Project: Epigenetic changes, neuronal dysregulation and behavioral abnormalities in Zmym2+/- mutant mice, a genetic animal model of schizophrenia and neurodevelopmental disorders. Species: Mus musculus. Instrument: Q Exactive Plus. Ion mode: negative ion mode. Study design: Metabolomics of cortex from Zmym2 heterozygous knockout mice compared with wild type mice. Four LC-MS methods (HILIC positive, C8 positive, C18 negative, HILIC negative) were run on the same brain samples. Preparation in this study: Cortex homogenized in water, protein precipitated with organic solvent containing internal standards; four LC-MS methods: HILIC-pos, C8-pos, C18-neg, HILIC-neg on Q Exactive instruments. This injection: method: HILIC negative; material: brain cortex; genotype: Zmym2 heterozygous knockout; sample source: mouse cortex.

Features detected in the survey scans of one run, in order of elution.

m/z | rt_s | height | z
101.036 | 21 | 7.0e5 | -
115.921 | 21 | 5.4e5 | -
85.041 | 21 | 4.3e5 | -
88.041 | 21 | 3.0e5 | -
97.988 | 21 | 7.9e5 | -
77.970 | 21 | 3.2e5 | -
73.030 | 21 | 2.3e5 | -
116.929 | 22 | 9.5e5 | -
100.934 | 22 | 3.8e5 | -
78.967 | 22 | 2.4e5 | -
194.940 | 22 | 1.3e5 | -
194.906 | 23 | 1.5e5 | -
170.960 | 23 | 3.2e5 | -
123.057 | 23 | 2.9e5 | -
73.030 | 23 | 2.6e5 | -
123.012 | 23 | 1.2e6 | -
97.988 | 23 | 8.9e5 | -
155.947 | 23 | 7.9e5 | -
77.970 | 23 | 3.2e5 | -
109.996 | 23 | 2.2e5 | -
119.017 | 23 | 6.5e5 | -
182.979 | 23 | 5.3e5 | -
95.997 | 23 | 2.9e5 | -
91.985 | 23 | 1.4e5 | 1
110.993 | 23 | 1.3e5 | -
169.963 | 24 | 5.0e5 | -
100.934 | 24 | 4.5e5 | -
176.984 | 24 | 1.4e5 | -
201.989 | 24 | 2.0e5 | -
136.937 | 24 | 2.0e5 | -
215.005 | 24 | 1.4e5 | -
112.052 | 25 | 9.8e5 | -
155.010 | 25 | 1.0e6 | -
130.087 | 25 | 1.3e5 | -
95.997 | 26 | 2.8e5 | -
158.912 | 26 | 6.4e5 | -
112.052 | 27 | 9.3e5 | -
130.087 | 27 | 1.3e5 | -
123.012 | 27 | 8.7e5 | 1
246.941 | 27 | 3.2e5 | -
97.988 | 28 | 9.0e5 | -
95.997 | 28 | 3.2e5 | 1
123.057 | 28 | 2.7e5 | -
202.986 | 28 | 1.5e5 | -
105.046 | 28 | 1.4e5 | -
100.934 | 29 | 4.0e5 | -
95.997 | 30 | 2.9e5 | -
73.030 | 30 | 2.5e5 | -
155.947 | 31 | 8.4e5 | -
160.912 | 31 | 6.2e5 | -
100.934 | 31 | 3.5e5 | -
95.997 | 31 | 2.9e5 | -
155.010 | 31 | 9.8e5 | -
73.030 | 31 | 2.6e5 | -
112.052 | 32 | 9.0e5 | -
97.988 | 32 | 8.9e5 | -
123.012 | 33 | 6.8e5 | -
253.021 | 33 | 3.3e5 | -
119.947 | 33 | 2.7e5 | -
73.030 | 33 | 2.4e5 | -
112.052 | 34 | 8.1e5 | -
136.937 | 34 | 2.1e5 | -
130.087 | 34 | 1.5e5 | -
77.970 | 35 | 1.5e5 | -
73.030 | 35 | 2.7e5 | -
292.892 | 35 | 2.5e5 | -
99.007 | 35 | 1.8e5 | -
90.986 | 35 | 1.5e6 | -
257.047 | 35 | 1.3e5 | -
141.017 | 35 | 1.1e6 | -
173.958 | 35 | 5.6e5 | -
136.937 | 35 | 1.9e5 | -
276.943 | 35 | 1.8e5 | -
90.986 | 36 | 1.6e6 | 1
123.012 | 36 | 6.7e5 | -
77.970 | 37 | 1.8e5 | -
95.997 | 37 | 2.9e5 | -
73.030 | 37 | 2.3e5 | -
99.006 | 37 | 2.0e5 | -
95.997 | 38 | 2.7e5 | -
267.037 | 38 | 2.0e5 | -
100.934 | 38 | 3.4e5 | -
122.976 | 38 | 1.3e5 | -
97.988 | 39 | 9.2e5 | -
90.986 | 40 | 1.4e6 | -
155.010 | 40 | 1.0e6 | -
95.997 | 40 | 3.0e5 | -
141.017 | 40 | 1.1e6 | -
155.947 | 40 | 8.7e5 | -
187.973 | 40 | 6.0e5 | 1
73.030 | 40 | 2.6e5 | -
97.988 | 41 | 8.5e5 | -
285.047 | 41 | 5.6e5 | -
134.000 | 41 | 2.5e5 | 1
90.986 | 41 | 1.4e6 | -
123.057 | 41 | 2.9e5 | -
204.971 | 41 | 1.5e5 | -
78.967 | 41 | 1.4e5 | -
169.963 | 41 | 4.6e5 | -
141.017 | 42 | 1.1e6 | -
100.934 | 42 | 3.3e5 | -
95.997 | 42 | 2.7e5 | -
143.992 | 42 | 1.5e5 | -
188.971 | 43 | 4.2e5 | -
95.997 | 43 | 2.9e5 | -
136.937 | 43 | 1.7e5 | -
155.010 | 43 | 9.5e5 | -
89.024 | 43 | 4.3e5 | -
299.063 | 43 | 2.2e5 | 1
123.057 | 44 | 2.8e5 | -
77.970 | 44 | 1.7e5 | -
90.986 | 44 | 1.4e6 | -
232.925 | 44 | 8.6e5 | -
100.934 | 44 | 3.1e5 | -
97.988 | 45 | 9.1e5 | -
99.006 | 45 | 2.1e5 | -
94.981 | 45 | 1.0e6 | -
141.017 | 46 | 1.1e6 | -
99.007 | 46 | 1.5e5 | -
73.030 | 47 | 2.3e5 | -
95.997 | 48 | 3.0e5 | -
73.030 | 48 | 2.4e5 | -
90.986 | 49 | 1.2e6 | -
233.925 | 49 | 1.6e5 | -
99.007 | 49 | 1.7e5 | -
136.937 | 49 | 1.7e5 | -
141.017 | 49 | 1.2e6 | -
116.973 | 50 | 2.0e5 | -
123.057 | 50 | 3.0e5 | -
100.934 | 50 | 3.2e5 | -
73.030 | 50 | 2.5e5 | -
95.997 | 51 | 2.9e5 | -
169.963 | 51 | 4.4e5 | -
95.997 | 52 | 3.0e5 | -
173.958 | 52 | 6.0e5 | -
73.030 | 52 | 2.4e5 | -
136.937 | 52 | 1.8e5 | -
90.986 | 52 | 1.1e6 | -
149.995 | 52 | 1.3e5 | -
130.087 | 53 | 1.6e5 | -
89.024 | 55 | 4.2e5 | -
136.937 | 55 | 1.8e5 | -
156.952 | 55 | 1.3e5 | -
97.988 | 55 | 8.2e5 | -
123.057 | 55 | 2.7e5 | -
100.934 | 56 | 3.1e5 | -
146.966 | 56 | 1.2e6 | -
73.030 | 56 | 2.4e5 | -
155.947 | 56 | 8.6e5 | -
94.981 | 57 | 9.4e5 | -
77.970 | 57 | 1.5e5 | -
78.967 | 57 | 1.3e5 | -
97.988 | 57 | 9.8e5 | -
174.955 | 57 | 4.3e5 | -
95.997 | 57 | 3.1e5 | -
73.030 | 57 | 2.4e5 | -
173.958 | 57 | 5.8e5 | -
141.017 | 58 | 1.2e6 | -
136.937 | 58 | 1.7e5 | -
94.981 | 59 | 8.8e5 | -
123.012 | 59 | 5.4e5 | -
99.007 | 59 | 1.6e5 | -
73.030 | 59 | 2.4e5 | -
100.934 | 59 | 3.5e5 | -
99.006 | 59 | 2.0e5 | -
173.958 | 59 | 5.7e5 | -
113.022 | 60 | 1.9e5 | -
675.525 | 60 | 1.5e5 | 1
283.265 | 60 | 7.6e5 | 1
703.556 | 60 | 6.4e5 | 1
701.540 | 60 | 1.7e5 | 1
100.934 | 61 | 3.5e5 | -
115.921 | 61 | 2.2e5 | -
254.961 | 61 | 1.9e5 | -
73.030 | 61 | 2.4e5 | -
562.522 | 62 | 8.8e5 | -
564.538 | 62 | 8.2e5 | -
624.560 | 62 | 1.4e6 | 1
622.544 | 62 | 1.3e6 | 1
627.535 | 62 | 7.5e5 | 1
625.519 | 62 | 7.2e5 | 1
598.499 | 62 | 2.0e5 | 1
600.516 | 62 | 1.8e5 | 1
136.937 | 62 | 1.3e5 | -
285.223 | 63 | 1.2e6 | 1
303.234 | 63 | 9.4e5 | 1
281.108 | 63 | 6.4e5 | 1
251.098 | 63 | 5.5e5 | 1
173.958 | 63 | 4.7e5 | -
563.525 | 63 | 3.7e5 | -
565.541 | 63 | 3.4e5 | 1
298.276 | 63 | 3.3e5 | 1
281.249 | 63 | 3.2e5 | -
263.098 | 63 | 3.0e5 | 1
309.223 | 63 | 2.5e5 | -
233.087 | 63 | 2.4e5 | 1
223.029 | 63 | 2.4e5 | -
543.297 | 63 | 2.1e5 | 1
370.276 | 63 | 1.4e5 | 1
437.292 | 63 | 7.5e5 | 1
